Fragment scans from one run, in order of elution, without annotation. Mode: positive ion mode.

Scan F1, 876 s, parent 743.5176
157.1007	51
175.1302	51
233.1781	37
380.2414	42
389.2453	72
409.2693	58
409.7585	39
438.2878	41
438.7840	60
447.2910	79
467.8127	45
487.8206	40
496.3303	100
506.3376	54
525.8446	45
564.3804	57
732.1624	38
737.4915	55
738.5213	39
740.4992	90
740.8366	38
741.5110	44

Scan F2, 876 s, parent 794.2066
288.1955	14
328.1973	14
337.2174	14
363.2057	16
438.2762	20
482.8512	13
496.3294	13
511.2633	13
525.3585	21
737.5076	14
739.4072	16
739.9092	14
740.1609	23
740.8365	14
750.8412	14
758.1242	14
779.5182	14
791.2661	20
791.5163	23
791.7513	14
791.8914	19
794.2095	100

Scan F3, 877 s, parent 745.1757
175.1303	3
186.1217	3
233.1760	3
273.1755	4
313.1987	4
389.2531	3
400.2630	3
409.2656	4
438.2883	4
438.7809	3
448.2959	3
467.8126	3
496.3236	4
505.3295	4
525.3544	3
670.4783	3
679.4625	4
737.4995	3
742.8281	3
743.1669	5
743.4963	4
745.1763	100

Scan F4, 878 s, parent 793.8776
131.0770	8
163.0279	9
282.1962	9
322.7428	8
341.2274	11
432.2843	10
553.3284	9
635.8709	9
692.4511	8
744.8588	12
746.4045	8
753.3145	9
754.7316	9
755.0160	9
757.5541	8
762.9099	10
771.4651	9
779.5552	8
788.4897	8
790.2174	15
791.5276	8
793.8741	100

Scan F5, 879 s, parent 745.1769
244.1712	3
313.1925	3
351.7260	4
389.2555	3
409.2659	6
437.2829	3
438.2895	3
438.7874	3
447.2862	3
467.3072	3
467.8103	2
505.3308	3
525.3504	4
545.3638	2
554.3696	3
621.4304	3
700.4647	3
725.4991	2
737.5040	3
742.8344	3
743.5054	4
745.1750	100

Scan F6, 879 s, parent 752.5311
215.1503	27
278.8262	27
303.1732	26
307.8519	26
371.2404	32
380.2411	26
382.7133	27
430.7734	31
432.2906	29
441.8268	29
447.2877	46
629.7229	28
721.2122	29
721.7040	30
726.1776	29
739.4775	27
747.2909	31
749.8719	29
750.1777	64
750.4973	100
750.7005	27
750.8360	64

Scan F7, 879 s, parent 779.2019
250.1692	11
403.2505	14
434.2833	11
447.2959	21
467.9160	10
554.3804	10
613.9315	11
645.4215	10
721.4977	16
725.4913	13
725.8300	21
726.1531	15
726.4971	18
726.8351	10
739.5096	15
740.2404	10
744.8578	11
759.5547	11
760.1990	12
776.2706	12
777.2575	11
779.1989	100

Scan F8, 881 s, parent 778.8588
379.1630	13
383.1066	13
402.2733	16
448.2944	17
453.9257	14
460.3100	16
496.3459	23
517.8406	14
583.3973	20
720.0155	13
725.8235	24
726.1472	22
762.9317	14
765.2189	14
765.5396	14
768.4442	14
768.6649	14
775.2243	13
775.5211	17
776.6920	13
777.2003	35
778.8684	100

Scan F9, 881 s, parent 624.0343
311.9456	2
331.9503	3
393.9704	3
413.9716	4
455.9878	3
475.9905	5
477.9897	7
540.0060	10
558.0194	5
622.0268	100
624.0411	3

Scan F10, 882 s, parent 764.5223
173.0490	9
175.1352	12
409.2602	11
467.3141	12
525.8331	9
545.3648	9
706.1348	8
706.4646	11
707.4803	9
744.8029	13
744.8542	10
745.1759	9
745.5050	17
745.8324	12
750.1594	20
750.8284	9
751.1639	12
758.4203	10
761.1407	8
761.1837	9
762.8471	9
764.5239	100

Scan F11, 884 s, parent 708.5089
383.1446	5
389.2469	5
439.1996	20
440.2050	6
495.2637	67
496.2679	22
497.2649	6
551.3274	100
551.4277	8
552.3297	33
553.3296	9
607.3862	53
608.3904	33
609.3990	7
610.3787	5
663.4525	72
664.4531	32
665.4556	5
706.1390	21
706.4805	26
706.8244	17
708.5173	7

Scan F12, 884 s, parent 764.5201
101.0735	8
117.0938	8
233.1697	8
244.1637	8
389.2484	7
438.2942	7
447.2927	7
525.3513	8
563.3802	7
642.4219	8
706.4691	7
719.4711	7
744.8305	14
744.8698	7
745.1625	10
745.4725	8
745.5179	10
750.1686	13
750.8451	15
762.5121	7
762.8376	8
764.5201	100

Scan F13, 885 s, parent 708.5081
233.1132	4
331.1814	4
383.1470	6
439.1996	11
467.7909	5
495.2660	69
496.2684	29
497.2880	5
551.3286	100
552.3304	33
553.3354	10
607.3891	60
608.3932	38
609.3994	9
663.4500	58
664.4511	29
665.4575	17
692.9486	5
706.1515	21
706.4853	22
706.8135	15
708.5171	6

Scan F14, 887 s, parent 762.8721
175.1351	53
186.1195	41
389.2416	34
400.2649	37
409.2616	41
438.2893	100
447.2914	44
467.3017	74
496.8289	38
525.8460	50
583.8914	42
669.9316	36
699.4549	33
700.4555	33
727.8391	32
729.7948	37
731.3333	31
750.8317	41
760.1812	45
760.5222	34
760.8619	40
762.8821	49

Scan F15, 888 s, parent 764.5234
157.1021	3
206.1422	4
438.2882	4
447.2930	4
467.3025	6
467.8134	3
496.8329	4
525.3540	4
583.3884	4
706.4717	3
733.8817	4
737.5014	5
740.4934	4
745.1954	3
745.5087	3
745.8513	3
750.5104	3
762.0037	3
762.1935	5
762.5178	5
762.8377	3
764.5225	100

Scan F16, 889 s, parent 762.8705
273.1891	58
331.1937	54
351.2191	59
380.2476	86
380.7449	56
390.2490	47
438.2886	54
447.2890	100
448.2884	71
466.3031	49
467.3107	72
503.3033	45
525.3570	49
612.9104	55
620.9098	45
621.4376	52
706.1483	49
706.8185	63
744.8642	77
759.8441	68
760.1876	45
760.5157	57

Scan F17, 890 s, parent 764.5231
157.1021	5
175.1320	5
186.1219	4
351.2283	4
380.2461	6
389.2549	4
409.2628	8
438.2815	4
447.2978	5
467.3109	6
467.8136	5
468.3036	5
497.3253	4
505.3324	5
525.3428	4
525.8664	5
679.4645	4
750.4796	5
762.1812	4
762.5152	6
762.7399	5
764.5231	100

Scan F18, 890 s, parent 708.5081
307.1420	18
380.7344	20
416.2631	19
440.2151	20
495.2656	39
496.2643	23
551.3242	36
552.3284	21
554.3356	20
607.3862	47
608.3844	18
663.1785	20
663.4537	62
664.4435	22
665.4557	35
666.7192	19
694.4220	19
704.7393	22
706.1461	56
706.2247	18
706.4809	90
706.8149	100

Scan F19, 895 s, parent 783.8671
255.1548	14
310.1786	10
310.7045	10
351.9871	13
467.2987	19
582.6527	11
679.4493	12
703.7250	11
705.8331	11
719.4556	11
725.4893	20
744.7363	11
748.4722	11
762.9045	10
764.1762	24
764.5230	36
764.8533	35
770.1775	13
780.1902	12
781.8663	13
782.1913	12
783.8644	100

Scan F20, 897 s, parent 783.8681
409.2518	6
409.7664	7
438.2822	11
439.2996	6
475.2847	6
496.8402	7
554.3661	7
563.3826	9
611.8968	6
696.7364	6
711.4647	6
722.1426	7
725.8285	9
737.4738	9
750.4662	7
761.0090	7
764.5237	9
764.8689	10
769.5215	10
769.8433	12
780.5573	7
783.8667	100

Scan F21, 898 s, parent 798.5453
366.7339	19
373.7340	34
388.2228	21
489.8207	30
525.3381	18
547.4641	18
605.4010	35
689.4693	18
725.1409	20
731.9846	18
743.2217	18
744.8391	18
745.1790	54
745.4914	20
751.6663	22
753.0474	19
756.9957	18
758.2556	19
774.5030	19
785.2128	19
789.2500	20
798.5439	100

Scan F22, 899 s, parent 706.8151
112.0517	29
158.9609	29
186.1250	29
252.1405	29
289.1219	27
325.2002	25
353.1903	27
380.2451	36
408.9137	26
458.1050	28
495.2583	47
514.2105	25
533.6664	27
557.8459	26
607.3881	41
652.7841	27
663.4469	39
692.4564	27
700.4713	29
703.7106	56
704.4717	39
706.8176	100

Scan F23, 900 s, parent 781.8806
389.2506	52
400.2626	38
409.2580	70
412.2610	38
438.2949	61
438.7853	46
447.2952	35
467.3013	37
522.3456	34
670.4398	35
699.4881	33
737.0929	33
737.4838	38
740.2449	63
746.0950	39
761.7376	35
769.4772	33
778.5193	50
779.1968	47
779.3128	41
779.5237	95
779.8608	100

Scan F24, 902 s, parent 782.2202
117.0897	61
175.1346	55
247.8234	42
343.2267	49
380.7577	49
389.2607	46
409.2658	100
438.3034	58
438.7881	60
447.2983	45
467.3070	73
471.3058	42
496.8293	57
503.3171	46
505.3250	52
525.3489	60
554.3583	78
726.1382	42
737.5102	49
750.4120	42
758.5372	52
782.2179	52

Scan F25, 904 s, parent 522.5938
132.9911	10
158.9182	13
176.9576	8
199.0713	8
204.9776	8
220.9249	13
228.0273	8
240.8365	9
270.3117	10
296.3303	9
299.3494	8
306.1469	9
325.0136	8
338.1756	8
373.9649	9
385.1806	8
403.0991	9
475.2410	9
477.3131	9
482.2172	8
520.9841	8
522.5911	100

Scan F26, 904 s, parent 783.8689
156.0660	5
247.8376	4
349.8805	4
351.7331	5
380.9012	5
406.7674	5
409.2623	7
409.7793	4
438.2780	6
496.3279	8
503.3514	5
525.8422	6
554.3586	5
583.9025	5
613.0049	5
641.9512	6
692.4772	5
739.4934	5
778.0318	4
781.8652	9
782.3041	5
783.8716	100

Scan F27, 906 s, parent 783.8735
118.0930	5
175.1310	4
211.1234	3
215.1453	5
313.1911	4
359.2227	4
371.2312	4
438.7960	4
467.8070	6
525.3368	4
525.8465	4
563.3563	4
621.4169	6
726.8192	4
739.2500	4
761.5033	4
764.8571	5
778.4348	4
781.5349	4
781.8350	4
781.8720	6
783.8676	100

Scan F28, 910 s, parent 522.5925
132.9839	11
192.9777	11
194.1157	16
197.0381	13
211.1294	12
238.8918	12
246.0316	11
270.3191	17
288.9136	14
298.3398	11
301.0182	12
309.0827	12
321.0827	12
321.1968	11
357.1544	21
385.1890	19
435.9984	13
457.9691	11
462.2552	12
465.1304	11
501.3180	12
522.5958	100

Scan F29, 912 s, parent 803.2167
372.7538	11
460.3102	11
465.7962	14
496.2863	11
497.7997	11
641.4694	12
659.4167	11
670.4485	11
719.8134	12
742.9785	13
745.1877	12
745.8117	12
770.2060	13
783.5690	20
783.8685	12
788.8636	14
789.1754	16
789.8651	11
790.2013	12
800.9005	12
801.5248	25
803.2178	100

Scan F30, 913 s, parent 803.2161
117.0917	9
177.1219	8
232.1299	8
244.1667	8
244.9246	8
371.1686	9
389.0431	8
474.6648	8
496.3287	9
525.8735	11
569.3794	8
578.9025	9
615.4075	8
679.4780	12
745.8506	8
765.4853	8
783.5270	11
783.8513	10
784.2150	13
800.2078	8
801.1877	10
803.2202	100

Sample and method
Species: Homo sapiens
Acquired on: maXis
Material: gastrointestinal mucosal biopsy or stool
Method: aqueous extract, maXis
Data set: Human dataset
